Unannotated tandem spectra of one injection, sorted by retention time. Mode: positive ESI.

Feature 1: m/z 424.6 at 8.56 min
mz,intensity
424.7,100
424.6,18
407.6,47
393.5,18
389.6,12
389.5,30
375.5,36
361.5,16
357.5,21
347.5,26
333.5,12
329.5,28
315.4,18
301.4,15
297.4,12
287.4,13
269.4,12

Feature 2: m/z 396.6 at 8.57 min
mz,intensity
379.6,100
379.5,51
365.5,42
364.5,39
361.5,67
347.5,89
347.5,50
333.5,38
329.5,43
319.5,70
319.4,38
305.4,44
301.4,60
287.4,57
273.4,38
273.4,40

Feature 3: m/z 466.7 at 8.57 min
mz,intensity
466.7,36
466.7,56
466.6,38
449.7,50
449.6,100
435.6,44
431.6,62
431.6,72
417.6,47
417.6,94
399.5,52
389.5,56
375.5,40
371.6,41
371.5,55
357.5,50
343.5,37
329.5,40

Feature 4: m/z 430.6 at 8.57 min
mz,intensity
430.7,35
413.6,56
395.6,78
381.5,100
381.5,30
367.5,31
363.5,74
353.5,48
349.5,39
335.5,65
331.4,29
321.5,48
317.5,33
303.4,44
289.4,27
275.4,30
261.4,30

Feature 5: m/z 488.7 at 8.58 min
mz,intensity
473.7,100
473.7,77
459.6,69
455.6,64
441.6,94
423.6,92
423.5,51
409.6,75
405.6,62
395.6,79
391.5,72
381.5,72
363.5,79
345.5,69
331.4,55
303.4,54
219.3,46
109.2,47

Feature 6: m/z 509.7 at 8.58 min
mz,intensity
509.7,69
509.7,42
493.7,65
493.7,45
478.6,30
475.7,36
475.7,100
475.6,35
461.6,68
461.6,45
457.6,32
447.6,32
443.6,53
425.6,26
415.6,53
415.5,31
397.6,28
173.5,30

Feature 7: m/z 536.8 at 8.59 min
mz,intensity
536.7,70
536.7,77
519.7,100
519.7,71
505.7,43
505.7,41
502.7,40
501.7,96
501.7,46
487.7,89
487.6,63
473.7,47
469.7,42
459.6,50
441.6,53
441.6,49
427.6,39
423.6,52

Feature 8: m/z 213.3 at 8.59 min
mz,intensity
199.3,11
181.3,28
163.2,8
153.2,100
135.2,17
125.2,68
117.2,7
111.2,7
107.2,37
97.2,4
93.2,12
91.1,6
85.1,3
81.2,6
79.1,10
67.1,4
55.1,5
55.1,26

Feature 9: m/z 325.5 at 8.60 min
mz,intensity
325.6,46
325.5,34
325.5,33
293.4,46
275.4,31
265.4,41
247.4,53
233.3,36
233.3,39
219.3,35
205.3,42
205.3,46
187.3,37
187.3,34
177.3,38
121.2,100

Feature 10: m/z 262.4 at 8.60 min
mz,intensity
213.3,49
199.3,31
185.3,5
181.3,50
171.3,3
167.3,10
163.2,3
154.2,2
153.2,100
135.2,16
125.2,27
117.2,3
115.2,3
107.2,19
93.2,7
91.1,3
79.1,2
55.1,4

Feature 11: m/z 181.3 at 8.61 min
mz,intensity
181.3,14
181.3,78
153.2,77
135.2,38
125.2,100
125.2,19
121.2,23
117.2,20
117.1,21
111.2,26
107.2,55
93.2,33
91.1,28
83.1,13
81.2,20
79.1,32
55.1,15
55.1,77

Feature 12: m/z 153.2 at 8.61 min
mz,intensity
153.2,16
153.2,4
135.2,6
125.2,67
109.2,5
107.2,14
97.2,8
95.1,5
93.2,20
91.1,6
85.1,6
83.1,5
81.2,25
79.1,19
69.1,4
67.1,6
55.1,23
55.1,100

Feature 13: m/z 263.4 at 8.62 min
mz,intensity
263.4,18
263.4,33
231.3,17
231.3,19
214.3,53
203.3,36
203.3,20
200.3,33
189.2,8
182.3,58
181.3,15
175.3,20
154.2,100
153.2,45
126.2,21
125.2,17
108.2,20
107.2,20

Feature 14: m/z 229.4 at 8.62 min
mz,intensity
215.3,23
197.3,21
179.3,100
169.3,26
161.3,47
155.3,16
155.2,18
151.3,46
137.2,20
133.2,79
123.2,4
119.2,19
109.2,18
109.2,36
95.1,17
91.1,33
81.2,34

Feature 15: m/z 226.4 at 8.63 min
mz,intensity
226.4,100
198.4,13
181.3,11
180.4,66
163.3,31
121.2,19
118.1,9
107.2,18
97.2,20
95.2,30
93.2,15
85.0,19
83.2,33
81.2,34
69.1,20
67.1,11
57.1,17
55.1,26

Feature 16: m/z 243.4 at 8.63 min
mz,intensity
243.4,13
225.4,20
207.3,100
189.3,10
179.3,15
179.3,17
161.3,46
161.3,14
133.2,28
123.2,18
119.2,16
109.2,8
105.2,11
95.2,11
91.1,10
81.2,12

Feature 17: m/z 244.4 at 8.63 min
mz,intensity
244.4,19
226.4,100
208.4,18
208.3,28
181.3,22
180.4,29
163.3,21
153.2,46
135.2,12
125.2,21
121.2,14
107.2,23
95.2,17
93.2,18
83.2,15
81.2,15
55.1,5

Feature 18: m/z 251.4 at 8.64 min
mz,intensity
251.4,14
251.4,26
219.3,100
191.3,73
191.3,18
177.3,17
177.2,4
175.2,27
173.3,19
163.3,13
163.2,12
159.2,11
149.2,15
149.2,12
145.2,15
135.2,12
125.2,20
59.1,26

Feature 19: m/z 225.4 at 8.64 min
mz,intensity
225.4,14
225.4,17
225.3,14
207.3,100
179.3,15
165.3,26
161.3,30
151.2,14
123.2,33
119.2,22
118.1,19
105.2,16
97.2,16
95.2,21
93.2,19
91.1,14
85.0,17
81.2,23

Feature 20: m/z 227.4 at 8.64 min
mz,intensity
195.3,30
186.4,50
177.3,62
169.3,27
167.3,28
167.2,31
149.2,100
135.2,50
135.2,23
123.2,59
121.2,63
120.1,17
109.2,27
109.2,30
107.2,49
93.2,49
81.2,27
79.1,36

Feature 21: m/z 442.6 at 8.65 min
mz,intensity
427.6,50
427.6,47
412.7,24
409.6,100
409.6,45
395.6,94
395.5,75
377.5,94
377.5,55
367.5,53
363.5,45
349.5,61
349.5,49
335.5,44
335.4,48
331.5,48
317.5,70

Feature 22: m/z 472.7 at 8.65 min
mz,intensity
457.7,19
439.6,83
425.6,62
425.6,62
407.6,100
407.5,41
397.5,34
393.5,36
389.5,38
379.6,49
379.5,41
375.5,45
365.5,36
365.5,48
361.5,36
347.5,51
347.5,36

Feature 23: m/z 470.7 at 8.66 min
mz,intensity
470.7,19
453.7,50
453.6,58
435.6,71
435.6,63
421.6,56
421.6,100
403.6,63
403.5,49
393.5,47
389.5,33
375.6,33
375.5,60
361.5,37
357.5,33
343.5,35
343.5,41
315.4,32

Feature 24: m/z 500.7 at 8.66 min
mz,intensity
483.7,46
465.7,75
465.6,73
452.6,48
451.6,84
451.6,100
433.6,91
433.6,74
423.6,58
419.6,43
419.5,47
405.6,44
405.6,62
401.6,41
391.5,52
373.5,53
345.5,43
173.5,43

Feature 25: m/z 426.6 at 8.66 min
mz,intensity
426.6,28
409.6,100
409.6,41
391.6,81
377.5,96
377.5,44
363.5,28
359.5,66
349.5,43
349.5,45
345.5,37
331.5,73
317.5,53
313.5,30
299.4,33
271.4,31

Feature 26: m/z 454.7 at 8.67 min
mz,intensity
454.7,21
454.7,4
437.6,9
423.7,20
422.7,100
419.6,4
419.6,7
405.6,8
391.6,4
387.5,6
377.5,6
363.5,3
359.5,6
345.5,4
327.4,4
317.5,3
299.4,4
173.5,3

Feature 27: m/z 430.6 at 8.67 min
mz,intensity
430.7,17
413.6,45
395.6,88
381.5,100
381.5,45
363.5,81
353.5,57
353.5,32
349.5,42
335.5,66
331.4,33
321.5,45
307.4,45
303.4,54
289.4,34
275.4,38
247.3,42

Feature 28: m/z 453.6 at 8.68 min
mz,intensity
453.6,7
437.7,3
437.6,11
437.6,4
422.7,100
421.6,4
419.6,5
419.6,9
405.6,9
391.6,4
387.5,6
377.5,4
361.5,4
359.5,6
343.5,4
327.4,4
317.5,4
173.5,5

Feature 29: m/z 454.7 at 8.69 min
mz,intensity
454.7,23
437.6,7
423.7,24
422.7,100
419.6,4
419.6,6
405.6,3
405.6,9
391.6,3
387.5,4
377.5,5
373.5,3
359.5,5
345.5,5
327.4,3
317.5,3
299.4,4
285.4,4

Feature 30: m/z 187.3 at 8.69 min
mz,intensity
187.3,47
173.3,1
172.3,2
159.3,1
142.2,2
137.2,1
127.2,1
109.2,18
109.2,1
105.2,4
95.2,2
88.1,100
86.2,1
83.2,28
81.2,2
67.1,4
60.0,2
55.1,17

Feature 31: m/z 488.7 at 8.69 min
mz,intensity
473.7,76
473.6,67
459.6,75
455.6,83
441.6,100
437.6,57
423.6,93
409.6,94
395.6,74
391.5,88
381.5,55
363.5,90
349.5,57
317.5,60
303.4,64
235.3,56
167.2,54

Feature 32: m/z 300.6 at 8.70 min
mz,intensity
300.6,6
219.3,2
173.3,4
172.3,100
140.2,27
123.2,3
122.2,2
112.2,2
97.2,7
95.2,12
81.2,2

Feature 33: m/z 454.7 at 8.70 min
mz,intensity
454.7,21
437.6,16
423.7,23
423.6,7
422.7,100
419.6,9
419.6,13
405.6,9
405.6,14
387.6,7
387.5,10
377.5,10
363.5,7
359.5,12
345.5,12
327.4,7
317.5,7
299.4,7

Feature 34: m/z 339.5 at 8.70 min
mz,intensity
339.6,23
339.6,31
339.5,100
339.5,21
323.5,22
322.4,20
307.4,90
279.4,24
261.4,19
247.4,23
247.3,24
219.3,20
219.3,29
201.3,23
191.3,20
173.3,19

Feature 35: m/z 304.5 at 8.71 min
mz,intensity
304.5,31
269.4,100
255.4,20
245.4,10
237.3,74
227.4,8
223.3,9
213.3,8
213.3,4
209.3,17
205.3,12
195.3,91
191.3,9
177.3,29
167.3,19
149.2,16
115.2,5
107.2,10

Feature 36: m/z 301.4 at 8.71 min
mz,intensity
301.6,11
301.5,10
301.4,10
253.4,22
235.4,25
219.3,22
217.3,14
207.3,16
191.3,15
189.3,16
173.3,100
172.3,84
141.3,25
140.2,29
123.2,14
115.2,4
95.2,19

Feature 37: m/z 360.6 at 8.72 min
mz,intensity
360.6,49
311.5,7
311.4,11
301.4,7
283.4,8
265.4,7
251.3,8
176.3,100
158.3,14
141.2,9
140.2,32
123.2,9
99.2,17
98.2,7
95.2,9
81.2,12

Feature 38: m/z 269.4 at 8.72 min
mz,intensity
269.4,16
237.3,53
219.3,9
209.3,20
195.3,100
191.3,16
177.3,20
177.2,4
167.3,33
149.2,23
139.2,9
135.2,12
131.2,10
123.2,11
121.2,15
115.2,3
109.2,10
107.2,21

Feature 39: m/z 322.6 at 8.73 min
mz,intensity
322.6,60
322.6,100
322.5,15
305.5,21
304.5,96
290.5,20
272.5,16
263.4,18
259.3,15
254.5,37
249.3,11
245.4,17
231.3,19
203.3,17
184.3,24
118.2,20
101.2,25
69.1,47

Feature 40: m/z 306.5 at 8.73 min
mz,intensity
306.5,100
289.4,2
288.5,2
275.5,1
275.4,2
275.4,1
274.5,16
247.4,2
247.3,2
246.5,2
233.3,1
229.3,2
201.3,2
187.3,2
187.3,1
173.3,2

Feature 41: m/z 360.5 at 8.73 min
mz,intensity
360.6,60
311.5,8
311.4,9
301.4,6
293.4,7
283.4,9
251.3,7
233.3,6
176.3,100
158.3,16
141.2,8
140.2,30
123.2,11
99.2,16
95.2,8
81.2,11

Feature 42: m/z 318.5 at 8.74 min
mz,intensity
318.6,27
318.6,40
269.4,14
259.4,17
259.4,15
251.4,34
237.3,48
219.3,100
209.3,17
201.3,15
191.3,43
173.3,18
137.2,21
137.2,19
119.2,13
115.2,12
91.1,15

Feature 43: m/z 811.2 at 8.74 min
mz,intensity
811.2,7
776.1,3
329.6,23
328.6,100
314.6,5
311.5,4
290.2,3
248.8,3
245.4,3
226.7,3
176.3,6
173.5,7
173.5,33
172.3,11
158.3,19
141.2,6
123.2,4
95.2,3

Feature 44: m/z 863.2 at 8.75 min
mz,intensity
863.3,20
858.6,13
764.1,12
391.2,10
328.6,100
326.7,11
319.6,10
276.6,10
260.8,11
257.4,12
247.9,12
229.3,12
176.3,15
173.5,15
172.3,18
158.3,14
146.8,16
146.8,10

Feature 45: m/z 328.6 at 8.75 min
mz,intensity
328.6,100
311.5,11
176.3,39
159.3,4
158.3,80
141.2,19
140.2,36
135.3,3
123.2,18
112.2,4
99.2,5
98.2,11
98.2,5
95.2,16
84.1,3
81.2,8

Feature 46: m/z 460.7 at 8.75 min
mz,intensity
460.8,17
460.7,17
425.6,80
411.6,100
393.5,90
379.5,55
365.5,67
361.5,48
351.5,47
347.5,41
333.5,69
319.4,31
315.4,31
305.4,43
301.4,32
287.4,31
273.4,41
245.4,33

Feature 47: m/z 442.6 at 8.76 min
mz,intensity
442.7,14
425.6,73
407.6,31
407.6,75
393.5,100
393.5,28
379.6,30
375.5,60
365.5,49
361.5,43
351.5,32
347.5,55
333.5,44
315.4,40
305.4,26
287.4,36
273.4,29

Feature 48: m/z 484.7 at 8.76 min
mz,intensity
467.7,69
449.7,53
449.6,72
436.6,35
435.6,46
435.6,100
431.6,30
417.6,39
417.6,68
407.6,48
403.6,29
403.5,40
393.5,29
389.5,55
375.5,39
371.5,29
357.5,49
329.5,30

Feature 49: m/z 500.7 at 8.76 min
mz,intensity
485.7,38
467.7,90
454.6,38
453.6,99
453.6,48
435.6,50
435.6,100
425.6,41
421.6,48
417.6,45
407.6,62
403.5,52
393.5,50
375.5,84
361.5,47
357.5,40
315.4,39
173.5,40

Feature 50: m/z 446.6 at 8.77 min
mz,intensity
446.8,17
446.7,17
411.6,45
397.5,75
379.6,33
379.5,61
369.5,38
365.5,38
351.5,55
347.5,32
337.5,44
319.4,47
305.4,34
291.4,34
287.4,27
277.4,29
259.4,31
146.2,100

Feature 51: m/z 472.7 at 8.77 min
mz,intensity
472.8,19
455.7,16
455.6,49
437.6,29
437.6,76
424.6,29
423.6,100
423.5,30
405.6,30
405.6,72
395.6,37
391.5,50
377.5,62
373.5,33
363.5,47
359.5,30
345.5,53
317.5,29

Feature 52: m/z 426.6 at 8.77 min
mz,intensity
426.6,32
409.6,100
409.6,47
391.6,97
377.5,99
377.5,42
363.5,31
359.5,64
349.5,54
349.5,35
335.5,30
331.5,65
317.5,45
313.5,34
299.4,41
271.4,40

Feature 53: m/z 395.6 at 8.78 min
mz,intensity
395.6,100
379.6,86
363.5,61
361.5,65
347.5,64
345.5,42
335.5,41
333.5,43
317.5,60
303.4,50
301.4,46
285.4,47
275.4,47
257.4,55
243.3,46
215.3,44

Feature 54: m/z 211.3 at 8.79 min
mz,intensity
211.3,41
183.3,25
179.3,100
165.3,12
161.3,19
151.3,75
147.3,11
133.2,76
119.2,11
107.2,15
105.2,25
95.2,9
93.2,14
91.1,14
85.1,9
81.2,15
67.1,10
55.1,10

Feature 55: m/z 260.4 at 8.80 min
mz,intensity
211.3,100
201.3,3
193.3,5
183.3,57
175.3,4
165.3,12
151.3,6
147.3,13
133.2,4
111.2,6
107.2,6
105.2,4
101.1,2
95.2,4
83.1,3
81.2,4
57.1,5
55.1,4

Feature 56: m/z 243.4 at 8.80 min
mz,intensity
211.3,64
203.3,13
183.3,55
179.3,16
175.2,9
165.3,15
151.3,18
147.3,17
133.2,32
125.2,14
119.2,12
107.2,23
105.2,12
93.2,13
91.1,20
85.1,100
81.2,14
67.1,13

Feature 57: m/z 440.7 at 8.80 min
mz,intensity
440.7,37
423.6,83
423.6,73
409.6,43
405.6,100
405.6,46
391.6,91
391.5,85
373.5,68
363.5,37
363.5,61
359.5,36
345.5,57
345.5,53
331.5,45
331.4,45
303.4,45

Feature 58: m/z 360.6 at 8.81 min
mz,intensity
360.6,14
343.6,19
342.6,91
324.6,49
311.5,17
311.4,25
301.4,15
283.4,17
190.3,59
172.3,56
158.3,100
155.3,17
140.2,57
123.2,19
95.2,33
81.2,17

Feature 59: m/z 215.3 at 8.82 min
mz,intensity
215.3,21
215.3,19
197.3,26
179.3,62
165.3,28
151.3,99
137.2,51
133.2,100
133.0,4
119.2,41
109.2,54
107.2,29
105.2,22
95.2,20
91.1,29
81.2,19
67.1,15
55.1,5

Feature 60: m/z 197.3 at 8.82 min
mz,intensity
197.3,49
179.3,100
165.3,24
151.3,82
137.2,49
133.2,63
123.2,48
119.2,40
114.1,7
109.2,36
107.2,18
105.2,30
95.2,17
93.2,17
91.1,20
81.2,27
67.1,26
55.1,7

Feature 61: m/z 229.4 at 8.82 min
mz,intensity
215.3,4
211.3,23
197.3,4
183.3,6
179.3,100
161.3,11
151.3,72
133.2,50
123.2,6
119.2,7
109.2,13
107.2,8
105.2,11
93.2,6
91.1,6
85.1,2
81.2,7

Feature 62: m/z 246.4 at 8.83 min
mz,intensity
246.5,1
246.5,100
229.4,4
215.3,3
211.3,12
203.4,2
197.3,2
189.3,2
183.3,2
179.3,28
169.2,1
161.3,3
151.3,15
133.2,10
123.2,1
109.2,2
107.2,1

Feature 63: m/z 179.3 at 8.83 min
mz,intensity
179.3,47
161.3,15
151.3,100
133.2,82
123.2,11
119.2,13
109.2,9
107.2,8
105.2,38
95.2,6
93.2,10
91.1,20
81.2,21
79.1,10
69.1,2
67.1,10
55.1,6
55.1,4

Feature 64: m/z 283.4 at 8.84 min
mz,intensity
251.4,100
233.3,32
223.4,56
219.3,54
209.3,36
205.3,68
191.3,86
177.3,66
173.3,67
163.3,34
163.2,30
149.2,42
145.2,54
135.2,27
131.2,49
115.2,10
107.2,27

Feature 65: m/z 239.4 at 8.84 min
mz,intensity
239.4,65
221.3,30
207.3,83
198.3,61
189.3,33
179.3,100
179.2,37
165.3,32
161.3,77
151.3,34
151.2,31
133.2,39
123.2,35
119.2,47
109.1,38
105.2,29
105.1,25
95.2,33

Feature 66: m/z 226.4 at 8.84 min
mz,intensity
226.4,100
208.4,54
198.4,5
198.3,5
185.2,5
180.4,24
166.3,7
162.2,7
153.3,5
144.1,5
138.2,7
118.1,10
111.2,5
110.2,12
95.2,5
85.0,16
83.2,6
69.1,5

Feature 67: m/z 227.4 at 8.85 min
mz,intensity
227.4,27
227.4,26
209.3,30
191.3,30
181.3,56
167.2,28
163.3,38
153.3,100
149.2,40
135.3,38
135.2,7
121.2,35
111.2,61
107.2,34
93.2,39
83.1,52
81.2,26
55.1,28

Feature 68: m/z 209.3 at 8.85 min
mz,intensity
209.4,27
209.3,51
191.3,35
173.5,46
163.3,29
149.2,77
135.2,30
126.1,30
121.2,32
111.2,48
109.2,32
107.2,37
95.1,28
93.2,61
85.0,100
83.1,42
81.2,30
67.1,27

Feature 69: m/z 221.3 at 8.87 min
mz,intensity
221.4,100
221.4,4
221.3,10
221.3,4
193.3,4
189.3,5
180.3,4
179.3,3
161.3,12
161.2,4
147.2,6
146.9,2
133.2,9
133.2,4
120.2,11
119.2,6
112.1,2
105.2,7

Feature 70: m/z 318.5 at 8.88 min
mz,intensity
318.6,4
283.4,12
269.4,7
252.4,8
251.4,100
237.3,14
223.4,6
219.3,26
209.3,25
205.3,4
195.3,12
191.3,30
177.3,26
173.3,8
167.2,4
163.3,8
135.2,2
115.2,3

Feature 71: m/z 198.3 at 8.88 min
mz,intensity
198.3,100
173.5,2
166.3,3
156.2,7
150.2,4
146.9,2
138.2,2
125.2,6
116.1,5
116.1,7
108.2,12
91.1,18
87.1,2
83.1,17
75.0,2
74.1,3
68.1,3
56.1,6

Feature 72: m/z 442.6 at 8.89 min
mz,intensity
427.6,59
427.6,47
409.6,100
395.6,86
395.5,93
377.5,90
367.5,52
367.5,52
363.5,50
349.5,69
349.5,40
345.5,42
335.5,54
335.4,45
331.5,41
317.5,51

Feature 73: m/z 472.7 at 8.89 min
mz,intensity
455.6,44
437.6,67
423.6,99
419.6,65
405.6,59
391.5,39
377.5,54
373.5,36
363.5,45
345.5,52
247.3,100
241.3,17
211.3,62
197.3,91
171.2,79
155.2,34
107.2,50

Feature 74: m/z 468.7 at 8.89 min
mz,intensity
468.7,28
451.6,87
451.6,32
433.7,34
433.6,78
419.6,100
419.5,45
405.6,30
401.6,60
391.6,51
387.5,35
377.5,30
373.5,61
359.5,54
355.5,33
341.5,43
313.5,36
299.4,35

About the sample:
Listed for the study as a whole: Synechococcus, environmental samples
Instrument: Orbitrap ID-X
Study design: Interlaboratory comparison of LC-MS analysis of marine dissolved organic matter and algal extracts. Samples include algal extracts (A), a mixture (M), and dilutions/mixtures thereof, with blanks and QC mixes measured in triplicate in positive mode.
Sample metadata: method: Orbitrap ID-X, positive mode, MS2; extract: PPL solid-phase extraction
Title: DOM Interlab-LCMS 2021 - lab13
